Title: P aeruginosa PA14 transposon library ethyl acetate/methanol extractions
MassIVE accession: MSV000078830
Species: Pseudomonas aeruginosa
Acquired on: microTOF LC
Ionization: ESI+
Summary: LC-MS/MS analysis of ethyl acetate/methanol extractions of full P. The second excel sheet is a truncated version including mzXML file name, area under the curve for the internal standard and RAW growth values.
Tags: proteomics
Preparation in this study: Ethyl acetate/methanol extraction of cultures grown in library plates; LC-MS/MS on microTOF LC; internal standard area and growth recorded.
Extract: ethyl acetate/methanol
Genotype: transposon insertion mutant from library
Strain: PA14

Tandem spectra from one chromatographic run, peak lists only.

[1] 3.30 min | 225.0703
209.068[0.03]
208.066[0.04]
207.055[0.27]
197.075[0.04]
184.068[0.03]
183.058[0.03]
181.071[0.02]
180.064[0.13]
179.063[1.00]
170.063[0.03]
153.043[0.04]
152.049[0.03]
120.050[0.02]

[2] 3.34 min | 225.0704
225.069[0.16]
208.059[0.06]
207.058[0.23]
205.079[0.02]
198.078[0.03]
197.072[0.05]
189.074[0.02]
181.073[0.05]
180.064[0.15]
179.062[1.00]
178.049[0.03]
171.058[0.07]
170.057[0.04]
156.908[0.04]
153.046[0.11]
152.054[0.05]
146.058[0.02]
123.079[0.02]
120.047[0.02]
119.959[0.02]

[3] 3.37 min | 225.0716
208.060[0.04]
207.056[0.26]
197.073[0.05]
180.064[0.11]
179.061[1.00]
171.056[0.03]
170.059[0.03]
153.046[0.02]
152.050[0.09]

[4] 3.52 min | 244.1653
244.169[1.00]
212.093[0.07]
202.095[0.05]
198.083[0.05]
197.089[0.05]
188.076[0.06]
187.063[0.06]
186.088[0.05]
185.084[0.13]
184.076[0.10]
183.066[0.08]
175.058[0.07]
174.055[0.12]
173.086[0.05]
172.075[0.28]
171.066[0.06]
168.078[0.08]
159.068[0.42]
158.065[0.13]
140.053[0.06]
116.048[0.05]
95.091[0.07]

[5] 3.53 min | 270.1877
270.187[1.00]
256.176[0.21]
241.132[0.22]
230.125[0.23]
216.056[0.25]
199.102[0.18]
196.079[0.29]
186.088[0.28]
185.085[0.45]
184.076[0.67]
183.066[0.28]
179.061[0.18]
172.077[0.27]
171.058[0.26]
170.101[0.23]
168.078[0.37]
159.068[0.89]
146.863[0.24]
142.075[0.21]
84.080[0.27]

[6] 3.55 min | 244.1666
244.170[1.00]
242.152[0.06]
212.111[0.05]
211.091[0.06]
202.077[0.07]
201.109[0.06]
186.057[0.13]
185.081[0.06]
184.081[0.14]
176.063[0.05]
173.083[0.28]
172.076[0.17]
160.070[0.22]
159.072[0.39]
158.058[0.19]
156.087[0.06]
147.061[0.05]
146.053[0.05]
144.042[0.08]
142.067[0.05]
134.062[0.06]
130.063[0.08]

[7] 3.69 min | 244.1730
244.173[1.00]
242.154[0.07]
226.092[0.03]
210.084[0.02]
199.216[0.02]
189.065[0.02]
187.064[0.05]
186.091[0.09]
185.084[0.14]
184.078[0.05]
175.066[0.07]
173.083[0.05]
172.078[0.17]
162.058[0.06]
160.074[0.06]
159.069[0.55]
146.061[0.07]
132.045[0.04]
131.075[0.03]
130.070[0.08]
129.076[0.02]
115.047[0.04]

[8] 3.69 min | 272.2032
272.203[1.00]
270.182[0.29]
258.140[0.07]
232.939[0.06]
215.046[0.07]
212.112[0.06]
207.019[0.06]
200.107[0.07]
198.093[0.10]
186.093[0.10]
185.085[0.06]
184.073[0.19]
183.075[0.05]
173.090[0.08]
172.074[0.38]
162.052[0.06]
160.071[0.08]
159.067[0.47]
158.060[0.10]
156.087[0.05]
145.053[0.06]
123.122[0.06]

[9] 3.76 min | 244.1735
244.170[1.00]
242.154[0.10]
229.102[0.03]
215.093[0.03]
214.122[0.03]
213.032[0.03]
212.056[0.03]
197.062[0.03]
196.106[0.04]
186.057[0.02]
185.079[0.08]
184.078[0.05]
183.075[0.05]
174.074[0.04]
173.079[0.03]
172.076[0.26]
160.076[0.06]
159.070[0.53]
157.036[0.04]
130.065[0.03]
120.050[0.03]
68.018[0.03]

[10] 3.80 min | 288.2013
288.200[0.54]
286.182[0.37]
272.188[0.08]
271.192[0.21]
270.189[1.00]
227.118[0.08]
212.102[0.10]
202.086[0.09]
200.076[0.08]
198.093[0.52]
188.064[0.10]
186.057[0.19]
185.074[0.11]
184.076[0.50]
183.065[0.09]
175.061[0.16]
172.080[0.13]
160.082[0.13]
159.068[0.42]
156.078[0.13]
154.071[0.08]
146.060[0.11]

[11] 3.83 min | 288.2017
286.181[0.50]
271.191[0.26]
270.184[1.00]
212.115[0.09]
202.093[0.10]
200.103[0.07]
199.092[0.12]
198.092[0.18]
188.067[0.08]
186.080[0.22]
185.080[0.17]
184.078[0.50]
176.065[0.17]
175.063[0.09]
173.082[0.07]
172.076[0.14]
162.053[0.17]
160.072[0.25]
159.068[0.99]
158.063[0.12]
155.069[0.06]
145.053[0.07]

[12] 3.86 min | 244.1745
242.153[0.07]
208.939[0.06]
189.081[0.06]
188.076[0.06]
186.085[0.13]
185.092[0.06]
184.078[0.28]
183.075[0.06]
177.045[0.06]
175.062[0.28]
173.085[0.07]
172.076[0.50]
171.167[0.05]
168.091[0.06]
162.048[0.07]
160.075[0.18]
159.069[1.00]
154.079[0.06]
147.071[0.08]
130.080[0.08]
119.959[0.05]
118.013[0.06]

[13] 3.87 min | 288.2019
286.182[1.00]
271.191[0.11]
270.185[0.38]
240.136[0.16]
200.100[0.10]
199.103[0.20]
198.089[0.36]
188.069[0.08]
186.087[0.30]
184.074[0.22]
183.070[0.09]
175.063[0.15]
173.081[0.11]
172.080[0.22]
171.075[0.10]
162.052[0.23]
160.074[0.10]
159.068[0.79]
158.064[0.12]
146.060[0.13]
119.067[0.09]
104.030[0.09]

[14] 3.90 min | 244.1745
244.171[1.00]
242.151[0.31]
230.058[0.03]
198.087[0.03]
186.081[0.04]
185.081[0.17]
184.078[0.41]
177.070[0.03]
175.065[0.11]
173.083[0.07]
172.076[0.35]
168.082[0.04]
162.071[0.03]
161.047[0.02]
160.075[0.24]
159.140[0.03]
159.068[0.85]
158.066[0.03]
156.075[0.02]
148.078[0.05]
146.056[0.05]
116.053[0.03]

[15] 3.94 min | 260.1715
258.156[0.04]
202.085[0.03]
200.109[0.03]
198.091[0.06]
190.085[0.03]
189.076[0.07]
188.072[0.24]
187.095[0.04]
186.091[0.23]
184.077[0.05]
176.069[0.14]
175.064[1.00]
173.084[0.05]
172.075[0.16]
163.059[0.04]
162.055[0.19]
160.073[0.08]
159.069[0.76]
158.060[0.13]
147.069[0.28]
146.060[0.15]
130.067[0.05]

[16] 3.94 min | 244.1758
242.155[0.20]
207.018[0.02]
188.091[0.02]
186.084[0.04]
185.081[0.09]
184.076[0.18]
183.083[0.02]
175.064[0.03]
173.080[0.11]
172.077[0.44]
160.074[0.10]
159.068[1.00]
158.065[0.04]
146.057[0.03]
145.053[0.02]

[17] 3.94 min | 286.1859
270.195[0.10]
268.182[0.15]
254.150[0.15]
240.141[0.16]
239.935[0.15]
212.109[0.17]
200.099[0.12]
198.088[0.58]
188.073[0.27]
186.082[0.20]
185.081[0.16]
184.077[0.39]
183.066[0.33]
176.075[0.10]
175.063[0.30]
172.076[0.47]
160.077[0.21]
159.069[1.00]
158.062[0.25]
144.048[0.10]
132.040[0.14]
79.050[0.10]

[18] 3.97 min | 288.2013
286.181[1.00]
270.190[0.17]
269.173[0.10]
268.168[0.17]
229.140[0.10]
212.102[0.14]
200.109[0.19]
199.097[0.15]
198.093[0.41]
197.080[0.10]
186.081[0.37]
184.076[0.42]
176.070[0.19]
175.064[0.57]
174.047[0.13]
172.082[0.29]
162.059[0.14]
160.073[0.25]
159.068[0.71]
158.059[0.36]
147.069[0.22]
144.041[0.11]

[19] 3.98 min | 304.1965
304.194[0.16]
287.183[0.26]
286.181[1.00]
268.171[0.05]
260.921[0.05]
244.170[0.09]
242.152[0.06]
216.071[0.07]
202.089[0.10]
200.076[0.06]
198.092[0.13]
186.053[0.18]
185.080[0.07]
184.078[0.11]
183.070[0.08]
176.068[0.09]
175.066[0.05]
174.072[0.05]
162.060[0.11]
160.072[0.06]
159.068[0.22]
158.061[0.16]

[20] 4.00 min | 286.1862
284.194[0.13]
270.183[0.16]
240.145[0.13]
212.110[0.15]
200.102[0.16]
198.093[0.61]
188.077[0.21]
186.068[0.22]
185.082[0.26]
184.075[0.37]
183.070[0.31]
176.071[0.15]
175.063[0.88]
172.079[0.34]
162.055[0.37]
160.076[0.15]
159.070[1.00]
158.060[0.28]
156.084[0.19]
146.060[0.25]
145.053[0.10]
132.047[0.24]

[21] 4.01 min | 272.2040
272.203[1.00]
270.184[0.42]
200.104[0.05]
199.103[0.03]
198.095[0.06]
188.071[0.03]
187.096[0.03]
186.086[0.07]
185.083[0.21]
184.078[0.29]
176.074[0.04]
175.066[0.06]
173.078[0.02]
172.174[0.02]
172.078[0.21]
168.082[0.07]
162.054[0.05]
160.073[0.10]
159.069[0.52]
145.056[0.03]
143.072[0.03]
133.090[0.02]

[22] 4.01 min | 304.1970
287.183[0.16]
286.182[1.00]
256.167[0.05]
254.151[0.08]
231.967[0.07]
217.098[0.07]
199.101[0.08]
198.087[0.10]
186.086[0.10]
184.075[0.16]
180.060[0.04]
176.076[0.12]
175.066[0.10]
174.056[0.08]
172.081[0.04]
162.060[0.05]
160.078[0.08]
159.065[0.16]
158.065[0.07]
147.064[0.04]
130.063[0.10]
104.057[0.06]

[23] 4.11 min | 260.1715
258.160[0.02]
189.079[0.03]
188.072[0.19]
186.082[0.06]
176.068[0.11]
175.064[1.00]
174.056[0.02]
173.083[0.02]
172.075[0.08]
162.055[0.06]
160.074[0.02]
159.070[0.28]
158.060[0.05]
147.070[0.16]
146.061[0.17]
130.067[0.02]

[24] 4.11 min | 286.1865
284.207[0.17]
270.189[0.16]
212.106[0.34]
199.092[0.43]
198.092[0.93]
196.079[0.24]
189.075[0.13]
188.069[0.31]
186.065[0.33]
185.079[0.37]
184.075[1.00]
183.070[0.22]
176.072[0.28]
175.062[0.43]
172.076[0.95]
162.053[0.34]
160.073[0.20]
159.067[0.69]
158.062[0.69]
147.069[0.37]
146.056[0.15]
145.053[0.15]

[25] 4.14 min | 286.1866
240.139[0.11]
212.108[0.20]
202.087[0.15]
198.093[0.92]
196.080[0.11]
188.070[0.25]
187.065[0.07]
186.067[0.13]
185.083[0.21]
184.075[1.00]
183.069[0.32]
175.064[0.32]
172.078[0.22]
171.070[0.07]
162.056[0.24]
160.076[0.15]
159.070[0.74]
158.062[0.40]
157.084[0.08]
146.059[0.15]
145.051[0.11]
130.069[0.12]

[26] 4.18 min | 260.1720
189.077[0.03]
188.072[0.14]
176.068[0.13]
175.065[1.00]
148.073[0.02]
147.068[0.18]
146.061[0.16]
133.053[0.02]

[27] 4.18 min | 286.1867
240.140[0.10]
226.127[0.10]
214.118[0.06]
213.115[0.06]
212.111[0.25]
210.092[0.06]
202.088[0.07]
199.099[0.14]
198.093[1.00]
188.069[0.13]
186.083[0.18]
185.083[0.30]
184.076[0.53]
183.070[0.25]
176.072[0.11]
175.064[0.29]
172.074[0.25]
162.055[0.25]
160.077[0.15]
159.072[0.49]
158.061[0.22]
147.067[0.10]

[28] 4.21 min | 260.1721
189.079[0.04]
188.072[0.15]
186.056[0.03]
176.068[0.12]
175.065[1.00]
147.069[0.16]
146.061[0.13]

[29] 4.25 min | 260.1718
258.174[0.03]
189.077[0.04]
188.072[0.14]
186.058[0.04]
176.068[0.12]
175.064[1.00]
174.057[0.03]
159.069[0.04]
148.073[0.03]
147.068[0.17]
146.060[0.16]
133.050[0.03]
130.068[0.03]

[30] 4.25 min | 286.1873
240.137[0.13]
226.122[0.11]
212.106[0.17]
199.099[0.11]
198.093[1.00]
196.081[0.09]
188.072[0.13]
186.080[0.17]
185.084[0.21]
184.075[0.75]
183.069[0.19]
176.070[0.11]
175.065[0.17]
174.059[0.13]
173.083[0.09]
172.077[0.33]
162.056[0.28]
160.073[0.12]
159.068[0.65]
158.060[0.18]
156.079[0.08]
146.059[0.12]

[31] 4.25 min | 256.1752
214.084[0.06]
201.080[0.06]
200.072[0.06]
199.116[0.07]
198.089[0.12]
188.072[0.09]
187.054[0.15]
186.055[1.00]
184.077[0.30]
175.062[0.33]
174.058[0.16]
172.075[0.23]
170.057[0.11]
168.078[0.04]
160.077[0.05]
159.070[0.27]
147.072[0.09]
146.072[0.08]
119.060[0.07]
97.933[0.05]

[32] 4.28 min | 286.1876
284.199[0.07]
240.138[0.15]
226.121[0.14]
212.106[0.18]
201.080[0.07]
199.097[0.17]
198.093[0.86]
188.073[0.10]
186.080[0.15]
185.080[0.22]
184.077[0.82]
183.068[0.28]
176.067[0.09]
175.063[0.24]
172.075[0.30]
162.056[0.26]
160.073[0.11]
159.069[1.00]
158.062[0.34]
156.083[0.08]
146.062[0.15]
130.064[0.07]

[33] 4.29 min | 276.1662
274.182[1.00]
273.205[0.15]
210.120[0.03]
202.083[0.08]
189.084[0.06]
188.069[0.09]
187.095[0.06]
186.091[0.11]
183.092[0.03]
178.047[0.03]
176.064[0.12]
175.064[0.70]
173.081[0.05]
172.079[0.13]
162.056[0.06]
160.068[0.03]
159.067[0.25]
158.058[0.06]
147.069[0.07]
146.062[0.17]
133.052[0.07]
116.047[0.04]

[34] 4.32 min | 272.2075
270.186[0.86]
214.123[0.02]
198.094[0.07]
188.072[0.03]
187.095[0.03]
186.090[0.20]
185.082[0.36]
184.078[0.63]
175.065[0.05]
174.086[0.03]
173.081[0.08]
172.077[0.46]
169.088[0.02]
168.081[0.07]
162.055[0.02]
160.074[0.11]
159.070[1.00]
158.060[0.04]

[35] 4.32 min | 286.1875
284.202[0.24]
240.138[0.13]
226.127[0.12]
212.111[0.09]
202.088[0.07]
199.099[0.18]
198.092[0.75]
188.072[0.16]
186.085[0.20]
185.081[0.14]
184.077[0.73]
183.069[0.18]
176.071[0.14]
175.062[0.24]
174.059[0.06]
173.082[0.07]
172.076[0.38]
162.056[0.21]
160.074[0.11]
159.069[1.00]
158.062[0.21]
146.059[0.10]

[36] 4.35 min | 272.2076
270.187[0.96]
198.095[0.08]
186.092[0.15]
185.083[0.40]
184.077[0.81]
183.068[0.02]
175.063[0.03]
173.082[0.10]
172.077[0.51]
169.085[0.02]
168.083[0.08]
160.073[0.11]
159.070[1.00]
158.060[0.04]
146.061[0.03]

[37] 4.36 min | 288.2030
286.180[0.59]
226.122[0.08]
214.121[0.05]
212.107[0.06]
199.097[0.06]
198.092[0.36]
188.070[0.12]
186.088[0.18]
185.082[0.12]
184.077[0.23]
183.070[0.08]
176.072[0.16]
175.064[0.27]
174.054[0.11]
173.083[0.13]
172.076[0.35]
162.054[0.28]
160.074[0.14]
159.069[1.00]
158.063[0.13]
147.066[0.05]
146.059[0.07]

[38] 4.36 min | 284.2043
268.169[0.10]
240.136[0.10]
226.127[0.11]
212.111[0.14]
202.089[0.10]
199.100[0.15]
198.094[1.00]
196.080[0.11]
186.058[0.25]
185.080[0.17]
184.077[0.95]
183.068[0.26]
176.068[0.08]
175.062[0.17]
174.055[0.13]
172.078[0.55]
162.056[0.25]
160.075[0.17]
159.069[0.64]
158.061[0.34]
146.061[0.09]
130.066[0.09]

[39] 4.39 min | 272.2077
270.187[0.80]
199.097[0.02]
198.091[0.07]
187.092[0.02]
186.091[0.14]
185.083[0.35]
184.077[0.76]
175.062[0.02]
173.083[0.10]
172.077[0.49]
168.081[0.08]
160.073[0.13]
159.069[1.00]
158.060[0.04]
145.054[0.03]

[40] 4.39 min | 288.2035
286.181[0.42]
270.184[0.06]
214.122[0.05]
212.106[0.05]
200.109[0.05]
199.099[0.05]
198.093[0.21]
188.070[0.08]
186.090[0.25]
185.082[0.10]
184.077[0.19]
183.068[0.05]
176.070[0.09]
175.063[0.15]
173.080[0.07]
172.076[0.27]
162.057[0.26]
160.073[0.13]
159.069[1.00]
158.060[0.12]
146.060[0.05]
144.047[0.05]

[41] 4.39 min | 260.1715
258.150[0.12]
201.080[0.02]
200.078[0.03]
189.078[0.06]
188.072[0.25]
187.062[0.05]
186.055[0.23]
176.068[0.14]
175.063[1.00]
174.057[0.03]
172.071[0.03]
161.050[0.03]
159.067[0.02]
158.065[0.02]
147.070[0.20]
146.060[0.17]
130.065[0.04]

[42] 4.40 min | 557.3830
497.906[0.05]
371.035[0.04]
327.886[0.04]
298.218[0.06]
289.205[0.04]
288.202[0.55]
287.191[0.15]
286.179[0.34]
284.204[0.06]
273.203[0.10]
272.204[0.78]
271.191[0.23]
270.184[1.00]
268.189[0.04]
235.171[0.03]
185.081[0.04]
163.059[0.05]
159.067[0.05]
158.060[0.04]
141.104[0.06]

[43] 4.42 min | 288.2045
286.183[0.24]
270.184[0.04]
212.110[0.03]
200.109[0.04]
199.098[0.03]
198.093[0.13]
188.074[0.07]
187.095[0.04]
186.092[0.24]
185.084[0.05]
184.077[0.17]
183.070[0.03]
176.073[0.06]
175.064[0.13]
173.083[0.06]
172.076[0.25]
162.056[0.22]
160.073[0.07]
159.070[1.00]
158.061[0.12]
146.060[0.04]
130.066[0.03]

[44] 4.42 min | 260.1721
260.168[1.00]
258.151[0.06]
202.091[0.01]
189.079[0.04]
188.073[0.09]
186.056[0.11]
176.069[0.09]
175.065[0.47]
174.056[0.01]
172.074[0.01]
159.069[0.02]
158.063[0.02]
147.069[0.08]
146.063[0.06]

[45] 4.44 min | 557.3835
449.277[0.04]
298.212[0.05]
289.208[0.14]
288.200[0.73]
287.184[0.09]
286.180[0.46]
284.203[0.04]
273.200[0.21]
272.202[0.50]
271.909[0.03]
271.191[0.18]
270.291[0.04]
270.186[1.00]
264.061[0.05]
245.127[0.04]
212.074[0.08]
198.101[0.04]
196.945[0.04]
184.068[0.04]
162.051[0.04]
156.079[0.07]

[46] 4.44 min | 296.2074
296.203[0.67]
237.110[0.18]
226.120[0.12]
222.046[0.17]
214.130[0.16]
210.083[0.15]
198.011[0.13]
197.083[0.18]
196.061[0.11]
184.076[0.54]
183.066[0.14]
173.083[0.52]
172.074[0.40]
159.071[1.00]
146.068[0.12]
68.012[0.13]

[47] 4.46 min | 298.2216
298.217[1.00]
296.202[0.23]
256.197[0.10]
240.143[0.07]
225.116[0.06]
222.115[0.06]
212.112[0.15]
210.093[0.17]
196.077[0.06]
190.945[0.07]
186.090[0.07]
185.086[0.06]
184.076[0.09]
183.078[0.07]
173.084[0.24]
172.079[0.61]
160.073[0.18]
159.067[0.45]
158.065[0.10]
149.065[0.08]
146.061[0.09]
70.062[0.06]

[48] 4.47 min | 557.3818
508.833[0.06]
382.106[0.06]
311.095[0.05]
289.201[0.23]
288.198[0.94]
287.188[0.26]
286.718[0.05]
286.183[1.00]
284.209[0.09]
273.202[0.35]
272.202[0.99]
271.188[0.31]
270.187[0.99]
269.252[0.06]
268.200[0.06]
211.805[0.07]
186.100[0.13]
184.077[0.06]
176.071[0.07]
159.063[0.13]
156.047[0.07]
128.043[0.06]

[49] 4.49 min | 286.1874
240.137[0.12]
226.123[0.12]
212.108[0.10]
199.096[0.12]
198.092[0.87]
188.074[0.11]
186.082[0.29]
185.083[0.19]
184.077[0.78]
183.070[0.26]
176.071[0.14]
175.064[0.30]
174.058[0.10]
172.076[0.39]
162.056[0.26]
160.074[0.14]
159.069[1.00]
158.062[0.37]
156.082[0.09]
147.068[0.07]
146.059[0.10]
130.067[0.08]

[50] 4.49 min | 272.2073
272.203[1.00]
270.187[0.46]
200.106[0.01]
198.091[0.02]
186.090[0.05]
185.083[0.17]
184.077[0.29]
175.065[0.04]
173.082[0.05]
172.077[0.21]
169.087[0.01]
168.083[0.02]
160.074[0.04]
159.069[0.29]
158.059[0.02]

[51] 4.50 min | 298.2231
296.201[0.27]
282.123[0.07]
239.788[0.06]
226.124[0.06]
210.089[0.18]
208.120[0.07]
199.105[0.07]
198.092[0.05]
196.073[0.07]
188.059[0.06]
185.085[0.05]
184.087[0.12]
183.981[0.05]
183.077[0.12]
174.082[0.07]
173.080[0.21]
172.077[1.00]
168.079[0.05]
160.074[0.17]
159.069[0.91]
145.055[0.12]
130.063[0.06]

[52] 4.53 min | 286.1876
284.200[0.27]
240.140[0.19]
212.106[0.16]
202.086[0.09]
199.097[0.19]
198.092[0.88]
188.072[0.19]
186.081[0.22]
185.081[0.22]
184.078[0.78]
183.067[0.21]
176.069[0.16]
175.063[0.42]
174.057[0.16]
173.084[0.08]
172.076[0.39]
171.069[0.08]
162.056[0.27]
160.075[0.15]
159.068[1.00]
158.062[0.24]
146.061[0.15]

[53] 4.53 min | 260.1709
258.151[0.05]
236.169[0.03]
201.077[0.05]
200.100[0.02]
198.092[0.02]
192.065[0.02]
189.079[0.03]
188.070[0.23]
187.052[0.04]
186.053[0.24]
177.073[0.04]
176.067[0.15]
175.063[1.00]
174.056[0.05]
172.077[0.03]
160.073[0.02]
158.068[0.03]
147.070[0.11]
146.061[0.21]
132.047[0.02]
131.068[0.03]
104.050[0.03]

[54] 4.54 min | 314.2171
298.201[0.18]
296.196[0.19]
279.804[0.13]
260.160[0.14]
227.089[0.20]
216.106[0.32]
198.092[0.27]
188.073[0.21]
185.083[0.32]
184.076[0.63]
176.066[0.33]
175.065[0.16]
174.061[0.22]
173.081[0.24]
172.074[0.57]
167.063[0.17]
162.052[0.14]
160.076[0.22]
159.068[1.00]
158.063[0.19]
146.060[0.20]
132.077[0.12]

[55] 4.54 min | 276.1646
276.165[0.07]
274.189[1.00]
273.204[0.51]
272.196[0.02]
250.303[0.03]
230.106[0.02]
202.094[0.07]
189.080[0.09]
188.070[0.15]
175.064[0.61]
174.083[0.04]
173.083[0.07]
172.074[0.07]
161.074[0.05]
160.073[0.19]
159.069[0.14]
147.069[0.12]
146.062[0.05]
133.052[0.04]
119.079[0.02]
104.043[0.02]
92.064[0.02]

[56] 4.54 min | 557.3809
331.149[0.02]
329.979[0.03]
325.973[0.02]
298.244[0.03]
289.193[0.10]
288.197[0.43]
287.187[0.10]
286.183[0.37]
285.207[0.11]
284.199[0.12]
273.200[0.14]
272.202[1.00]
271.189[0.20]
270.187[0.66]
268.168[0.05]
267.198[0.03]
246.146[0.03]
238.959[0.04]
217.107[0.04]
185.099[0.02]
172.076[0.03]
159.067[0.03]

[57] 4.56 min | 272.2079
270.187[0.87]
198.092[0.05]
186.091[0.14]
185.083[0.32]
184.078[0.66]
173.083[0.10]
172.077[0.49]
168.082[0.08]
160.074[0.10]
159.070[1.00]
158.063[0.03]
146.061[0.02]
145.054[0.03]

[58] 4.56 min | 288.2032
286.182[0.71]
270.187[0.06]
212.111[0.09]
200.101[0.06]
198.094[0.38]
188.072[0.23]
187.092[0.07]
186.087[0.34]
185.085[0.06]
184.078[0.34]
183.067[0.15]
176.068[0.13]
175.065[0.68]
173.084[0.15]
172.076[0.43]
162.056[0.38]
160.074[0.19]
159.068[1.00]
158.061[0.17]
147.064[0.15]
146.063[0.09]
130.068[0.07]

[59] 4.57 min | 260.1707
258.151[0.22]
203.084[0.05]
202.086[0.03]
200.075[0.03]
189.079[0.08]
188.071[0.34]
187.058[0.06]
186.054[0.21]
177.076[0.03]
176.067[0.17]
175.064[1.00]
174.059[0.03]
172.069[0.08]
162.055[0.04]
160.078[0.04]
159.066[0.06]
147.070[0.38]
146.063[0.12]
145.061[0.03]
133.052[0.02]
129.076[0.03]
102.063[0.04]

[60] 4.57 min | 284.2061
240.137[0.15]
226.120[0.18]
212.106[0.18]
202.082[0.11]
200.073[0.07]
199.094[0.13]
198.091[1.00]
188.073[0.16]
186.064[0.23]
185.082[0.19]
184.076[0.91]
183.069[0.22]
175.062[0.28]
174.058[0.15]
172.076[0.27]
162.053[0.17]
160.071[0.10]
159.069[0.62]
158.058[0.19]
146.061[0.24]
130.067[0.09]
120.043[0.08]

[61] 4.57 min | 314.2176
312.212[0.10]
227.089[0.10]
225.043[0.11]
216.101[0.17]
198.095[0.09]
196.073[0.13]
189.074[0.12]
188.074[0.12]
186.085[0.25]
185.079[0.44]
184.079[1.00]
176.073[0.16]
175.063[0.33]
173.081[0.17]
172.074[0.48]
160.074[0.28]
159.069[0.81]
158.050[0.32]
156.087[0.08]
132.052[0.10]
128.989[0.08]
120.047[0.08]

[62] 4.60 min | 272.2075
270.188[0.46]
200.107[0.03]
198.090[0.04]
186.091[0.08]
185.084[0.15]
184.077[0.41]
175.065[0.03]
173.082[0.14]
172.077[0.59]
168.081[0.05]
160.075[0.12]
159.070[1.00]
158.062[0.04]
146.061[0.02]
130.065[0.03]

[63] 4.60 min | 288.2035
286.184[0.21]
270.187[0.05]
214.124[0.03]
202.090[0.03]
200.105[0.03]
198.095[0.06]
189.080[0.03]
188.070[0.13]
187.092[0.06]
186.088[0.27]
184.077[0.04]
176.069[0.11]
175.064[0.55]
173.081[0.04]
172.077[0.29]
163.059[0.04]
162.056[0.24]
160.073[0.10]
159.070[1.00]
158.062[0.18]
147.068[0.06]
146.060[0.10]
